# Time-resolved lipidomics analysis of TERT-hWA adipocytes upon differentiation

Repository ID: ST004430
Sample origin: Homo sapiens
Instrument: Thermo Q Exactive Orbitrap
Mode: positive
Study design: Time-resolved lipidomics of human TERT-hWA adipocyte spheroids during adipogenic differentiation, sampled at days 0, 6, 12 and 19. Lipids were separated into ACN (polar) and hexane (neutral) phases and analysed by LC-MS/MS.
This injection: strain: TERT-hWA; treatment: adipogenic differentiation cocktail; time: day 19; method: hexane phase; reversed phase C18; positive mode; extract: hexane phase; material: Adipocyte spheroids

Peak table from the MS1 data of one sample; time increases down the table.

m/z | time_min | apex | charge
274.1648 | 7.71 | 2.7e4 | -
470.4210 | 7.75 | 3.0e5 | 1
562.4840 | 7.75 | 5.2e4 | -
270.9779 | 7.75 | 2.7e4 | -
463.3193 | 7.80 | 7.6e4 | -
943.6999 | 7.80 | 4.1e4 | -
886.7673 | 7.80 | 2.5e4 | -
320.2072 | 7.84 | 2.3e4 | -
448.4366 | 7.89 | 5.3e4 | -
504.8605 | 7.89 | 4.9e4 | -
630.8055 | 7.89 | 3.2e4 | -
260.1940 | 7.89 | 2.8e4 | -
360.8509 | 7.89 | 2.6e4 | -
294.2280 | 7.89 | 2.4e4 | -
359.2409 | 7.89 | 2.4e4 | -
648.1944 | 8.02 | 5.8e4 | 1
269.0746 | 8.02 | 5.0e4 | -
592.5522 | 8.02 | 4.9e4 | -
672.7781 | 8.02 | 3.9e4 | -
528.7716 | 8.02 | 2.4e4 | -
516.4269 | 8.07 | 2.6e5 | 1
722.4919 | 8.07 | 2.0e5 | 1
521.3822 | 8.07 | 1.9e5 | 1
544.4582 | 8.07 | 1.7e5 | 1
878.2836 | 8.07 | 9.1e4 | -
537.3564 | 8.07 | 6.8e4 | -
365.3459 | 8.07 | 2.8e4 | -
317.3054 | 8.11 | 2.7e4 | -
482.8568 | 8.11 | 2.4e4 | -
393.3395 | 8.15 | 1.2e5 | -
405.3345 | 8.15 | 5.6e4 | -
483.2916 | 8.15 | 3.8e4 | -
276.2173 | 8.15 | 3.2e4 | -
285.2428 | 8.15 | 2.8e4 | -
428.4107 | 8.15 | 2.7e4 | -
278.2694 | 8.15 | 2.5e4 | -
490.3933 | 8.20 | 2.2e5 | 1
467.3174 | 8.20 | 2.0e5 | 1
462.1474 | 8.20 | 5.8e4 | -
445.3351 | 8.20 | 5.0e4 | -
513.3369 | 8.20 | 4.7e4 | -
318.2280 | 8.20 | 3.0e4 | -
371.1016 | 8.20 | 3.0e4 | -
702.5371 | 8.20 | 2.8e4 | -
436.4002 | 8.20 | 2.3e4 | -
475.3791 | 8.25 | 1.9e5 | 1
497.3611 | 8.25 | 1.9e5 | 1
654.2479 | 8.25 | 8.9e4 | 1
288.2536 | 8.29 | 2.6e4 | -
268.1547 | 8.29 | 2.3e4 | -
324.2019 | 8.29 | 2.1e4 | -
576.4667 | 8.38 | 1.7e5 | 1
569.3641 | 8.38 | 7.7e4 | -
301.1621 | 8.38 | 1.9e4 | -
569.3856 | 8.43 | 1.3e5 | 1
724.5076 | 8.43 | 9.9e4 | 1
564.4301 | 8.43 | 7.6e4 | -
679.4498 | 8.43 | 5.3e4 | -
696.4761 | 8.43 | 4.6e4 | -
592.4612 | 8.43 | 4.4e4 | -
585.3574 | 8.43 | 3.8e4 | -
256.8509 | 8.43 | 2.7e4 | -
507.8597 | 8.43 | 2.4e4 | -
364.3063 | 8.47 | 2.0e4 | -
548.5259 | 8.52 | 7.2e4 | -
394.4049 | 8.61 | 8.2e4 | -
404.4106 | 8.61 | 4.5e4 | -
306.2642 | 8.61 | 2.0e4 | -
265.1430 | 8.61 | 2.0e4 | -
1194.8204 | 8.65 | 2.6e5 | 1
608.4686 | 8.65 | 1.9e5 | 1
506.4005 | 8.65 | 1.5e5 | 1
334.8371 | 8.65 | 4.5e4 | -
489.3948 | 8.70 | 4.6e4 | -
534.4531 | 8.70 | 4.2e4 | -
436.4003 | 8.70 | 2.7e4 | -
304.2123 | 8.70 | 2.6e4 | -
350.8224 | 8.70 | 2.6e4 | -
601.4725 | 8.70 | 2.2e4 | -
326.2689 | 8.70 | 2.2e4 | -
404.8221 | 8.70 | 2.1e4 | -
316.2851 | 8.70 | 2.0e4 | -
503.4558 | 8.70 | 2.0e4 | -
526.5321 | 8.74 | 3.3e4 | -
468.8909 | 8.74 | 2.2e4 | -
259.1234 | 8.74 | 2.0e4 | -
383.3315 | 8.79 | 7.4e4 | -
481.4737 | 8.79 | 5.2e4 | -
511.3772 | 8.79 | 4.4e4 | -
288.9556 | 8.79 | 2.8e4 | -
489.8770 | 8.79 | 2.3e4 | -
422.3423 | 8.84 | 2.2e5 | 1
328.2485 | 8.84 | 2.3e4 | -
499.2897 | 8.88 | 4.8e4 | -
408.3326 | 8.88 | 2.1e4 | -
295.1521 | 8.93 | 2.4e4 | -
313.2358 | 8.93 | 2.3e4 | -
317.8859 | 8.93 | 2.1e4 | -
310.2010 | 8.97 | 2.2e4 | -
431.2387 | 8.97 | 2.2e4 | -
398.8899 | 9.02 | 2.6e4 | -
267.2321 | 9.02 | 2.5e4 | -
266.1391 | 9.02 | 2.5e4 | -
691.4861 | 9.07 | 4.0e4 | -
699.7974 | 9.07 | 2.5e4 | -
652.4499 | 9.11 | 2.1e5 | 1
624.4185 | 9.11 | 1.3e5 | -
607.3920 | 9.11 | 1.2e5 | -
629.3728 | 9.11 | 9.3e4 | -
713.4573 | 9.11 | 5.4e4 | -
736.5440 | 9.11 | 3.3e4 | -
284.8703 | 9.11 | 2.6e4 | -
284.9937 | 9.11 | 2.3e4 | -
356.3528 | 9.11 | 2.1e4 | -
504.4994 | 9.16 | 7.1e4 | -
373.0699 | 9.16 | 3.6e4 | -
294.2643 | 9.16 | 3.0e4 | -
586.4415 | 9.20 | 1.2e5 | -
631.4969 | 9.20 | 1.2e5 | -
533.4185 | 9.20 | 1.1e5 | 1
552.7896 | 9.20 | 2.5e4 | -
575.4082 | 9.24 | 1.6e5 | 1
582.5102 | 9.24 | 8.0e4 | -
262.2532 | 9.24 | 2.4e4 | -
760.2017 | 9.29 | 2.1e5 | 1
588.4059 | 9.29 | 1.2e5 | -
572.4891 | 9.29 | 1.0e5 | -
592.4581 | 9.34 | 2.7e5 | -
544.4581 | 9.34 | 1.9e5 | 1
710.4917 | 9.34 | 1.4e5 | -
715.4464 | 9.34 | 1.4e5 | -
585.3560 | 9.34 | 1.3e5 | -
593.3607 | 9.34 | 9.7e4 | -
609.3352 | 9.34 | 9.4e4 | -
565.3876 | 9.34 | 5.4e4 | -
503.4101 | 9.34 | 4.6e4 | -
525.3928 | 9.34 | 3.9e4 | -
256.8508 | 9.34 | 3.6e4 | -
287.1546 | 9.34 | 2.5e4 | -
320.2071 | 9.34 | 2.5e4 | -
316.2485 | 9.34 | 2.3e4 | -
350.2175 | 9.34 | 2.2e4 | -
640.5882 | 9.38 | 4.4e4 | -
337.2351 | 9.38 | 3.0e4 | -
385.1541 | 9.38 | 2.5e4 | -
325.1994 | 9.38 | 2.4e4 | -
320.2435 | 9.38 | 2.2e4 | -
728.2665 | 9.42 | 4.6e4 | -
375.0668 | 9.42 | 2.9e4 | -
528.7714 | 9.42 | 2.8e4 | -
280.2485 | 9.42 | 2.6e4 | -
479.3945 | 9.42 | 2.3e4 | -
261.1101 | 9.47 | 5.8e4 | -
548.4683 | 9.47 | 3.8e4 | -
280.1754 | 9.47 | 2.9e4 | -
283.1905 | 9.47 | 2.8e4 | -
278.2693 | 9.47 | 2.6e4 | -
392.7960 | 9.47 | 2.6e4 | -
886.7694 | 9.51 | 3.2e4 | -
283.1756 | 9.51 | 2.9e4 | -
456.4418 | 9.51 | 2.5e4 | -
906.8263 | 9.51 | 2.3e4 | -
694.8330 | 9.56 | 4.6e4 | -
269.1749 | 9.56 | 3.1e4 | -
409.2721 | 9.60 | 3.4e4 | -
282.2281 | 9.60 | 3.4e4 | -
253.1422 | 9.60 | 2.8e4 | -
271.0331 | 9.65 | 7.7e4 | -
336.1290 | 9.65 | 6.8e4 | -
433.3655 | 9.65 | 5.5e4 | -
349.0606 | 9.65 | 3.6e4 | -
429.2615 | 9.65 | 3.6e4 | -
492.8849 | 9.65 | 2.4e4 | -
351.0996 | 9.69 | 1.3e5 | -
698.7916 | 9.69 | 2.6e4 | -
719.8550 | 9.69 | 2.5e4 | -
385.2352 | 9.73 | 3.0e4 | -
366.2642 | 9.73 | 2.7e4 | -
328.2484 | 9.73 | 2.3e4 | -
507.8599 | 9.73 | 2.2e4 | -
539.4081 | 9.78 | 1.8e5 | 1
517.4262 | 9.78 | 1.6e5 | 1
555.3821 | 9.78 | 5.7e4 | -
575.4294 | 9.78 | 3.4e4 | -
399.1785 | 9.78 | 3.1e4 | -
311.1470 | 9.78 | 3.0e4 | -
434.7810 | 9.78 | 2.9e4 | -
409.2337 | 9.78 | 2.9e4 | -
294.2278 | 9.78 | 2.5e4 | -
255.0590 | 9.82 | 2.4e5 | 1
385.3470 | 9.82 | 6.4e4 | -
428.1994 | 9.82 | 4.0e4 | -
365.3460 | 9.82 | 2.7e4 | -
326.2688 | 9.82 | 2.5e4 | -
562.4840 | 9.87 | 1.4e5 | 1
309.2039 | 9.87 | 5.9e4 | -
368.2648 | 9.87 | 2.4e4 | -
400.2334 | 9.87 | 2.3e4 | -
460.4731 | 9.91 | 6.1e4 | -
624.5209 | 9.91 | 4.0e4 | -
